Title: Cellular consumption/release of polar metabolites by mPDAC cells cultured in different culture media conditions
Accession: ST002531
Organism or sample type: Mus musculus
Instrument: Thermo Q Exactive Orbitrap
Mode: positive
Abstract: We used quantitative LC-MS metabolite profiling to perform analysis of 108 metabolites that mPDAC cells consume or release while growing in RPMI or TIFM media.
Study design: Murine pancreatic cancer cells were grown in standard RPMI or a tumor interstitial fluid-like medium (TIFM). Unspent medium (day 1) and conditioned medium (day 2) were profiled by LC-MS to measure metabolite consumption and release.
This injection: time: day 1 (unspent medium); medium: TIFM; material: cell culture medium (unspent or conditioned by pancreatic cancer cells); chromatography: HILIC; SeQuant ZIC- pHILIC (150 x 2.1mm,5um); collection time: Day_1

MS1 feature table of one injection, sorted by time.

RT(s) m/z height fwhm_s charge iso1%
775 158.118 4.2e4 25 - -
775 173.093 4.0e4 42 - -
775 354.008 3.9e4 11 - -
775 236.129 3.9e4 38 - -
775 258.182 3.8e4 48 - -
775 188.092 3.8e4 12 - -
777 133.090 3.5e5 6 - -
777 133.107 1.5e5 20 - -
777 138.108 1.1e5 17 - -
777 180.045 8.9e4 32 - -
777 306.182 8.7e4 115 - -
777 177.087 7.3e4 17 - -
777 154.087 6.2e4 15 - -
777 141.066 6.0e4 22 - -
777 166.065 5.0e4 58 - -
777 350.414 4.9e4 22 - -
777 254.176 4.3e4 17 - -
777 119.040 4.0e4 30 - -
777 211.764 3.9e4 26 - -
777 86.420 3.7e4 14 - -
778 135.085 7.6e5 14 - -
778 155.107 1.1e5 18 - -
778 201.088 7.2e4 29 - -
778 252.145 6.0e4 87 - -
778 344.229 5.8e4 34 - -
778 175.054 4.9e4 24 - -
778 166.087 4.6e4 115 - -
778 182.118 4.5e4 67 - -
778 128.350 4.4e4 29 - -
778 360.180 4.4e4 32 - -
778 865.333 4.3e4 12 - -
778 125.920 3.8e4 14 - -
778 350.327 3.7e4 11 - -
779 74.079 2.0e5 20 - -
779 344.186 1.9e5 14 - -
779 211.075 1.4e5 22 - -
779 238.200 6.9e4 76 - -
779 199.170 6.6e4 40 - -
779 208.134 6.2e4 36 - -
779 173.129 6.0e4 35 - -
779 259.191 5.9e4 49 - -
779 278.212 5.6e4 53 - -
779 369.076 5.3e4 11 - -
779 455.001 5.2e4 14 - -
779 753.776 4.5e4 10 - -
779 188.446 4.4e4 35 - -
780 70.065 8.1e5 19 - -
780 210.090 4.4e5 17 - -
780 139.111 2.0e5 18 - -
780 159.521 1.2e5 7 - -
780 270.205 1.1e5 8 - -
780 135.587 8.9e4 18 - -
780 224.129 8.1e4 28 - -
780 275.039 7.1e4 17 - -
780 188.958 6.6e4 30 - -
780 440.386 5.7e4 30 - -
780 416.216 5.5e4 32 - -
780 294.448 4.7e4 30 - -
780 104.427 3.9e4 13 - -
780 218.139 3.9e4 52 - -
780 113.108 3.8e4 5 - -
780 128.710 3.8e4 25 - -
781 120.104 7.8e5 11 - -
781 265.188 2.7e5 8 - -
781 133.112 2.6e5 8 - -
781 133.110 1.5e5 18 - -
781 182.078 9.1e4 13 - -
781 638.095 7.9e4 6 - -
781 553.868 6.7e4 8 - -
781 184.109 6.3e4 24 - -
781 138.128 5.5e4 25 - -
781 387.311 5.3e4 17 - -
781 469.811 4.9e4 31 - -
781 309.151 4.6e4 7 - -
781 212.165 4.6e4 52 - -
781 187.145 4.3e4 31 - -
781 395.817 4.0e4 11 - -
781 151.016 4.0e4 16 - -
783 133.093 8.0e5 16 - -
783 137.111 7.3e5 22 - -
783 135.102 4.0e5 20 - -
783 133.083 3.2e5 8 - -
783 155.079 2.7e5 13 - -
783 138.109 1.8e5 12 - -
783 133.106 1.7e5 17 - -
783 160.097 1.3e5 31 - -
783 217.054 1.2e5 19 - -
783 130.108 1.1e5 47 - -
783 213.160 9.1e4 54 - -
783 138.099 8.8e4 11 - -
783 185.129 8.5e4 82 - -
783 331.134 8.3e4 11 - -
783 200.129 7.1e4 72 - -
783 100.076 6.3e4 40 - -
783 187.108 5.9e4 41 - -
783 211.170 5.6e4 13 - -
783 103.087 5.3e4 58 - -
783 341.049 5.3e4 11 - -
783 92.482 5.3e4 25 - -
783 287.220 5.0e4 20 - -
783 278.248 4.9e4 13 - -
783 188.468 4.8e4 8 - -
783 195.060 4.7e4 11 - -
783 437.021 4.4e4 26 - -
783 226.108 4.2e4 47 - -
783 216.092 3.9e4 11 - -
783 115.990 3.8e4 14 - -
783 541.362 3.8e4 11 - -
784 177.062 4.4e5 13 - -
784 133.114 3.5e5 10 - -
784 138.109 1.5e5 19 - -
784 138.131 9.1e4 7 - -
784 523.459 5.6e4 14 - -
784 159.459 5.5e4 32 - -
784 297.021 5.5e4 7 - -
784 74.024 5.1e4 14 - -
784 116.084 4.9e4 10 - -
784 300.202 4.7e4 101 - -
784 183.078 4.3e4 5 - -
784 256.784 4.0e4 10 - -
784 266.116 3.9e4 14 - -
784 98.833 3.8e4 12 - -
785 133.119 1.2e5 11 - -
785 133.075 1.2e5 14 - -
785 200.165 1.0e5 212 - -
785 120.084 8.9e4 23 - -
785 133.138 8.8e4 14 - -
785 279.160 7.7e4 124 - -
785 142.087 7.3e4 37 - -
785 183.113 5.5e4 40 - -
785 159.577 4.9e4 22 - -
785 151.087 4.8e4 43 - -
785 146.713 4.8e4 26 - -
785 146.118 4.3e4 11 - -
785 360.172 4.2e4 16 - -
785 301.950 4.1e4 25 - -
785 324.179 3.8e4 8 - -
785 903.642 3.8e4 8 - -
786 134.095 6.8e5 23 - -
786 212.128 1.1e5 8 - -
786 159.518 1.1e5 24 - -
786 424.023 9.4e4 5 - -
786 222.113 9.2e4 77 - -
786 160.181 7.7e4 10 - -
786 482.406 7.7e4 19 - -
786 116.067 7.6e4 8 - -
786 136.062 6.4e4 37 - -
786 145.986 6.4e4 34 - -
786 234.186 6.0e4 43 - -
786 350.419 5.7e4 11 - -
786 245.195 5.4e4 23 - -
786 208.128 4.4e4 18 - -
786 186.113 4.2e4 12 - -
786 149.337 4.2e4 25 - -
786 232.649 4.1e4 31 - -
786 144.048 4.0e4 16 - -
786 216.124 3.9e4 124 - -
786 411.561 3.9e4 24 - -
786 162.563 3.9e4 32 - -
787 262.145 1.0e5 59 - -
787 173.117 8.5e4 8 - -
787 215.095 6.6e4 48 - -
787 240.171 5.3e4 180 - -
787 177.128 4.8e4 50 - -
787 216.328 4.5e4 32 - -
787 419.317 4.2e4 37 - -
789 246.243 1.0e5 159 - -
789 226.181 9.6e4 200 - -
789 158.101 6.4e4 10 - -
789 131.163 5.5e4 50 - -
789 163.076 5.2e4 44 - -
789 753.789 5.1e4 18 - -
789 164.137 5.1e4 42 - -
789 168.069 4.4e4 13 - -
790 125.108 5.2e4 16 - -
790 865.330 5.2e4 12 - -
790 183.975 4.9e4 56 - -
790 256.176 4.8e4 16 - -
790 155.118 4.6e4 19 - -
790 85.051 3.8e4 59 - -
790 526.433 3.7e4 11 - -
791 339.346 3.6e5 230 1 19
791 298.220 1.6e5 25 - -
791 164.930 1.1e5 62 - -
791 212.105 8.2e4 65 - -
791 136.097 5.1e4 25 - -
791 245.150 3.9e4 29 - -
792 238.144 4.3e4 16 - -
792 142.123 4.3e4 85 - -
792 275.278 4.3e4 23 - -
792 104.074 4.2e4 7 - -
792 133.058 4.1e4 13 - -
793 153.108 7.1e4 17 - -
793 186.149 4.3e4 79 - -
793 165.068 4.2e4 21 - -
793 198.124 3.9e4 25 - -
795 438.150 1.7e5 11 - -
795 229.131 6.9e4 18 - -
795 220.926 6.6e4 54 - -
795 276.145 4.7e4 33 - -
